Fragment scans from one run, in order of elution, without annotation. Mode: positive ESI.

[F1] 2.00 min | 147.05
61.012:17.5%, 64.928:11.9%, 86.097:39.9%, 87.027:35.0%,
87.101:4.3%, 105.955:6.7%, 123.965:100.0%, 147.047:13.9%

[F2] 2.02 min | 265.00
223.978:50.1%, 241.988:100.0%, 256.004:33.8%

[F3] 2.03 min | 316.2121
62.061:2.6%, 102.092:50.6%, 123.117:10.4%, 316.213:100.0%

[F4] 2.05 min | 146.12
64.928:6.9%, 86.097:100.0%, 87.027:7.1%, 105.955:6.0%,
121.967:25.6%, 123.965:76.3%, 146.118:5.1%

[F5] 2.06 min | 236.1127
59.050:4.9%, 74.061:39.2%, 84.045:8.3%, 101.061:8.8%,
102.056:5.3%, 103.040:8.3%, 116.071:66.8%, 140.071:6.1%,
144.066:28.4%, 146.082:13.4%, 150.055:5.0%, 158.081:19.3%,
162.077:2.7%, 176.092:46.7%, 204.087:11.6%, 218.102:26.9%,
236.113:100.0%

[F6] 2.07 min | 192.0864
102.056:100.0%, 103.040:4.9%, 132.066:23.9%, 192.087:21.1%

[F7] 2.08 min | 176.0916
60.045:5.1%, 72.045:10.6%, 96.045:12.2%, 98.061:5.0%,
116.071:5.7%, 126.055:6.4%, 128.071:11.9%, 130.066:5.3%,
144.066:100.0%, 145.069:4.2%, 149.024:19.5%, 158.118:10.3%,
176.093:18.7%

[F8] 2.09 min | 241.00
60.045:7.3%, 195.151:17.6%, 213.993:100.0%, 223.978:55.1%,
232.004:67.9%

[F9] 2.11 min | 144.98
62.930:11.2%, 86.097:20.7%, 103.956:6.2%, 121.967:100.0%,
144.983:4.8%

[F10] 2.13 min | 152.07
89.061:30.9%, 134.061:100.0%, 135.064:5.4%, 152.071:8.3%

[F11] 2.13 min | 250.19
223.978:73.9%, 241.988:100.0%, 250.191:7.3%

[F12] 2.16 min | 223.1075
87.045:4.7%, 88.040:12.9%, 94.066:32.3%, 99.045:4.1%,
102.056:31.8%, 113.024:38.9%, 118.065:6.6%, 120.045:8.9%,
136.076:100.0%, 137.080:5.1%, 146.060:35.1%, 149.024:13.3%,
163.088:9.3%, 164.071:11.7%, 174.056:31.2%, 177.055:7.7%,
205.049:9.3%, 206.082:53.1%, 207.086:5.9%, 223.110:13.5%

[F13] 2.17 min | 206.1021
84.045:8.0%, 86.061:4.1%, 88.040:15.2%, 102.056:100.0%,
116.071:56.4%, 126.056:7.5%, 146.082:16.8%, 149.024:7.2%,
162.077:64.4%, 174.077:12.4%, 188.092:12.0%, 206.103:82.3%

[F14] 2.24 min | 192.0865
102.056:100.0%, 103.040:4.4%, 132.066:24.8%, 192.087:21.4%

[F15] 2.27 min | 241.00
60.046:9.4%, 153.067:14.8%, 181.062:8.2%, 205.123:5.1%,
209.060:6.9%, 213.993:100.0%, 223.977:51.0%, 232.004:73.6%

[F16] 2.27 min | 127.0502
56.050:2.3%, 81.071:3.4%, 82.066:2.8%, 84.045:9.9%,
95.025:6.1%, 95.061:6.6%, 109.040:4.9%, 110.024:17.4%,
113.035:52.7%, 127.051:100.0%

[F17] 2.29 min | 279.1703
57.071:10.5%, 86.097:13.5%, 120.081:100.0%, 132.102:5.5%,
149.024:90.1%, 256.004:7.2%, 279.171:22.2%

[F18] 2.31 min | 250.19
223.977:75.0%, 241.988:100.0%, 250.191:12.6%

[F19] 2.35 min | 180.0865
56.051:4.9%, 60.045:13.9%, 71.050:12.3%, 84.045:4.7%,
88.040:100.0%, 102.056:20.3%, 116.071:12.4%, 117.055:5.5%,
120.066:52.1%, 162.055:25.1%, 162.077:9.7%, 162.092:7.1%,
163.043:11.5%, 180.087:43.3%

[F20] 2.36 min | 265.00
147.048:4.2%, 206.085:7.6%, 223.978:46.0%, 241.988:100.0%,
256.004:34.7%

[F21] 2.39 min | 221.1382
59.050:22.1%, 87.045:88.3%, 102.056:4.1%, 132.066:4.1%,
149.024:100.0%, 150.027:8.2%, 175.076:6.8%, 205.062:8.2%

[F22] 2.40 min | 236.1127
74.061:33.4%, 84.045:7.4%, 98.061:3.6%, 102.056:6.7%,
103.040:7.1%, 116.071:62.8%, 132.066:7.6%, 140.071:6.4%,
144.066:27.1%, 146.082:12.1%, 150.055:3.9%, 158.082:19.6%,
162.077:4.5%, 172.061:5.1%, 176.092:51.6%, 186.076:3.1%,
204.087:30.3%, 218.103:24.3%, 219.077:5.0%, 236.114:100.0%

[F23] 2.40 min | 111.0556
56.051:1.8%, 69.046:1.4%, 69.071:1.7%, 70.041:2.4%,
83.061:26.0%, 93.046:4.8%, 111.056:100.0%

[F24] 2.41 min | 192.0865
102.056:100.0%, 103.040:4.6%, 132.066:22.7%, 192.087:21.0%

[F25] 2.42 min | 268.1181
60.046:4.2%, 72.045:97.3%, 74.061:4.4%, 87.045:4.7%,
102.056:10.6%, 137.060:17.3%, 179.071:5.4%, 191.071:5.2%,
205.087:4.2%, 220.098:4.9%, 221.081:6.8%, 232.098:8.0%,
250.108:14.3%, 268.119:100.0%

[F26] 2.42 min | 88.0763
70.066:25.4%, 72.045:14.2%, 88.077:100.0%

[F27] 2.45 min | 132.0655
57.035:15.0%, 60.045:14.1%, 61.029:5.8%, 68.050:9.2%,
69.034:6.4%, 71.050:5.8%, 72.045:45.2%, 73.029:25.4%,
74.061:8.6%, 84.045:6.0%, 85.029:34.9%, 86.061:17.4%,
86.097:19.5%, 88.077:5.3%, 96.045:5.2%, 99.056:7.0%,
102.056:6.7%, 103.040:100.0%, 105.071:27.2%, 114.056:22.6%,
121.967:6.6%, 132.066:33.5%

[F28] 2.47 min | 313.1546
89.061:5.9%, 91.055:19.3%, 103.040:14.3%, 120.081:100.0%,
121.085:5.1%, 133.086:4.5%, 149.024:10.6%, 166.087:12.1%,
297.155:20.8%, 313.155:17.6%

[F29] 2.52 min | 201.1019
69.046:0.8%, 95.061:1.2%, 112.064:1.0%, 122.084:0.8%,
126.080:0.5%, 130.066:2.8%, 137.071:12.1%, 138.075:0.7%,
145.076:0.7%, 158.097:0.9%, 169.061:0.6%, 173.072:1.1%,
182.154:0.7%, 184.100:10.4%, 185.104:0.6%, 201.103:100.0%

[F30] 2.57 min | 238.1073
72.045:100.0%, 74.061:4.7%, 86.061:4.7%, 102.056:12.1%,
107.050:16.8%, 149.060:8.6%, 175.076:4.5%, 190.087:7.8%,
202.087:5.3%, 220.098:17.4%, 238.108:90.8%

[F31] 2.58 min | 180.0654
55.019:15.1%, 60.046:19.0%, 69.035:9.9%, 71.050:77.3%,
72.009:90.7%, 88.040:100.0%, 99.045:16.7%, 102.056:27.3%,
109.066:53.3%, 116.071:12.0%, 117.055:35.1%, 120.066:78.6%,
135.045:54.6%, 147.045:36.4%, 148.061:8.4%, 152.071:7.4%,
162.056:15.9%, 162.076:13.1%, 163.043:8.5%, 165.055:39.6%,
180.067:33.6%

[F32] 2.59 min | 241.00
60.046:7.4%, 72.045:48.4%, 73.029:5.8%, 73.049:4.6%,
74.050:5.3%, 89.061:4.3%, 209.060:19.1%, 213.993:100.0%,
222.104:4.1%, 223.978:55.2%, 232.004:63.9%

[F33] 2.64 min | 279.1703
57.071:11.5%, 86.097:75.6%, 120.081:34.2%, 149.024:100.0%,
150.027:4.9%, 166.087:10.4%, 256.003:4.8%, 279.171:18.4%

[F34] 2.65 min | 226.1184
60.046:5.0%, 70.066:11.2%, 117.055:4.1%, 181.098:14.6%,
209.093:100.0%, 210.096:8.6%, 226.119:6.2%

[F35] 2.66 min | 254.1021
60.045:13.8%, 87.045:2.4%, 98.985:2.8%, 137.060:5.1%,
150.056:7.8%, 150.068:4.7%, 151.076:3.0%, 152.071:3.0%,
176.071:5.4%, 177.079:9.3%, 178.087:4.1%, 191.071:16.3%,
192.075:1.3%, 194.082:6.2%, 195.066:2.6%, 195.090:20.7%,
196.075:2.6%, 197.119:1.9%, 224.093:10.5%, 236.093:14.1%,
241.083:2.6%, 254.103:100.0%

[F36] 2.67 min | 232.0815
70.066:9.8%, 72.082:9.8%, 75.027:15.0%, 84.045:35.6%,
85.029:11.8%, 86.097:24.4%, 96.045:9.8%, 99.009:15.5%,
103.040:100.0%, 114.055:10.0%, 116.035:10.7%, 126.056:42.5%,
129.055:26.6%, 131.035:19.8%, 140.035:90.3%, 147.066:16.4%,
158.046:17.4%, 172.061:11.8%, 173.045:98.5%, 174.077:43.7%,
174.128:12.5%, 232.082:59.1%

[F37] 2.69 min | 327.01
98.985:100.0%, 173.060:7.5%, 174.993:53.7%, 251.001:21.1%

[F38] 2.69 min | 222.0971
60.046:11.0%, 72.045:8.6%, 84.045:8.8%, 85.029:8.9%,
87.045:5.2%, 90.056:15.2%, 102.056:60.9%, 120.045:4.5%,
126.056:9.3%, 130.051:10.5%, 132.066:47.0%, 144.066:39.2%,
149.024:28.6%, 162.077:57.6%, 172.061:5.3%, 176.075:5.2%,
177.055:16.3%, 186.077:5.6%, 193.070:4.8%, 204.087:37.3%,
205.062:18.5%, 222.098:100.0%

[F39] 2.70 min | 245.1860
86.097:100.0%, 132.102:6.5%, 245.187:14.9%

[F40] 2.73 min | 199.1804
69.071:11.0%, 72.082:5.2%, 74.097:100.0%, 86.098:5.2%,
100.077:32.5%, 111.118:12.5%, 116.107:9.9%, 140.047:20.6%,
155.070:10.3%, 182.154:6.5%, 199.181:85.6%

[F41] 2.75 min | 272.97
97.071:2.5%, 100.077:2.6%, 132.066:2.8%, 225.088:4.1%,
241.065:34.1%, 245.097:4.1%, 245.960:2.5%, 272.971:100.0%

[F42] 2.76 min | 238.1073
59.050:7.0%, 72.045:94.2%, 87.045:5.9%, 89.061:11.3%,
102.056:13.8%, 103.040:18.3%, 107.050:17.1%, 133.086:7.6%,
149.060:8.8%, 163.076:6.6%, 190.087:8.8%, 192.103:11.6%,
220.098:23.8%, 238.108:100.0%

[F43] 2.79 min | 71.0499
51.799:1.6%, 52.351:1.8%, 53.003:21.5%, 53.040:3.4%,
53.220:1.8%, 54.035:4.2%, 57.748:1.9%, 60.572:2.3%,
71.050:100.0%

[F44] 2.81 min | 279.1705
57.071:10.6%, 86.097:100.0%, 120.081:58.3%, 149.024:99.2%,
150.027:5.1%, 166.087:12.2%, 233.165:5.2%, 256.005:4.6%,
279.171:24.5%

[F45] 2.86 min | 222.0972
60.045:9.7%, 72.045:7.7%, 74.061:3.4%, 84.045:9.0%,
88.040:5.3%, 102.056:55.2%, 103.040:5.4%, 126.055:9.8%,
130.050:9.9%, 132.066:42.2%, 144.066:37.4%, 149.024:7.8%,
162.077:58.3%, 172.061:8.0%, 176.075:5.8%, 176.093:2.9%,
177.055:4.9%, 186.077:3.1%, 190.072:2.9%, 204.087:38.4%,
205.092:2.7%, 222.098:100.0%

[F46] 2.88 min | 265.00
223.978:51.2%, 241.988:100.0%, 256.004:32.0%

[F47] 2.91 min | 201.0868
137.072:4.3%, 141.066:100.0%, 142.160:4.3%, 165.066:5.1%,
183.077:82.4%, 201.088:53.6%

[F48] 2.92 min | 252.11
136.062:26.7%, 144.066:4.5%, 147.048:16.2%, 192.070:36.2%,
206.085:8.5%, 223.978:43.8%, 241.988:100.0%, 242.991:5.4%,
252.111:5.1%

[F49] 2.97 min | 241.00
60.045:17.1%, 99.081:4.3%, 103.040:5.8%, 195.124:4.7%,
209.060:11.4%, 213.993:100.0%, 223.978:63.2%, 232.004:78.0%

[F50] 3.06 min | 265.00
223.978:42.0%, 241.988:100.0%, 256.004:33.2%

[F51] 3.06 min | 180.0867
60.046:8.1%, 71.050:3.2%, 84.045:2.2%, 88.040:3.6%,
102.056:13.8%, 120.066:39.3%, 148.061:2.3%, 151.063:4.9%,
162.077:7.4%, 180.088:100.0%

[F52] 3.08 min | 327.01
98.985:100.0%, 173.060:9.3%, 174.993:48.8%, 251.001:19.2%

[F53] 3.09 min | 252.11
117.055:4.2%, 136.062:49.7%, 147.048:10.1%, 192.070:24.6%,
206.085:5.9%, 223.978:45.5%, 241.988:100.0%, 242.991:5.7%,
252.111:6.0%

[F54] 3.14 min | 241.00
60.046:4.5%, 89.061:5.4%, 113.061:4.7%, 153.066:4.2%,
209.061:20.1%, 213.993:100.0%, 223.171:4.5%, 223.977:52.0%,
232.004:70.6%

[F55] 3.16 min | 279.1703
57.071:12.1%, 86.097:74.7%, 120.081:41.4%, 149.024:100.0%,
150.027:5.0%, 166.087:9.6%, 256.004:4.7%, 279.172:16.8%

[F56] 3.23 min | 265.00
72.082:4.2%, 120.081:41.3%, 223.977:42.2%, 241.988:100.0%,
256.004:31.4%

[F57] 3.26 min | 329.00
98.985:100.0%, 116.071:11.7%, 123.045:4.8%, 132.045:22.7%,
145.050:5.6%, 174.993:50.7%, 176.990:23.2%, 180.087:5.3%,
185.166:6.4%, 213.160:7.7%, 251.000:10.8%, 252.998:18.3%

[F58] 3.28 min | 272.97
58.066:11.4%, 82.030:3.2%, 88.038:2.1%, 123.117:4.7%,
171.077:4.7%, 225.088:12.4%, 229.064:2.7%, 272.970:100.0%

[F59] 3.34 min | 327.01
98.985:100.0%, 174.993:55.4%, 251.001:21.5%

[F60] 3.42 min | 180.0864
60.045:26.0%, 84.045:6.2%, 88.040:6.9%, 102.056:35.0%,
103.040:9.0%, 120.066:87.7%, 134.060:11.8%, 148.061:4.0%,
162.056:9.9%, 162.076:16.7%, 180.088:100.0%

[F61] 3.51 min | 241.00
60.046:15.9%, 153.066:7.2%, 165.143:4.0%, 209.060:13.7%,
213.993:100.0%, 223.977:50.3%, 232.004:63.4%

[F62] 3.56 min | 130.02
69.993:14.2%, 74.097:4.7%, 87.020:100.0%

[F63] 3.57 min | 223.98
59.050:7.1%, 70.962:4.9%, 89.061:6.9%, 111.083:5.6%,
149.024:100.0%, 150.027:9.4%, 156.835:5.8%, 161.060:6.9%,
164.092:11.6%, 172.190:6.0%, 177.055:53.1%, 199.147:9.9%,
206.081:8.2%, 223.977:10.1%

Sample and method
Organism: Avena barbata
Instrument: Q Exactive
Study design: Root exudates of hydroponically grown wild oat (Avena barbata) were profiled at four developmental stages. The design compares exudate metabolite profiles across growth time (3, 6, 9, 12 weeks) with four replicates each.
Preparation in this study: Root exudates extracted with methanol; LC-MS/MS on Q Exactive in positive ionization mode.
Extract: methanol
Method: positive mode, MS/MS, Q Exactive
Material: root exudate
Time: 9 weeks
Setting: hydroponic culture
Project: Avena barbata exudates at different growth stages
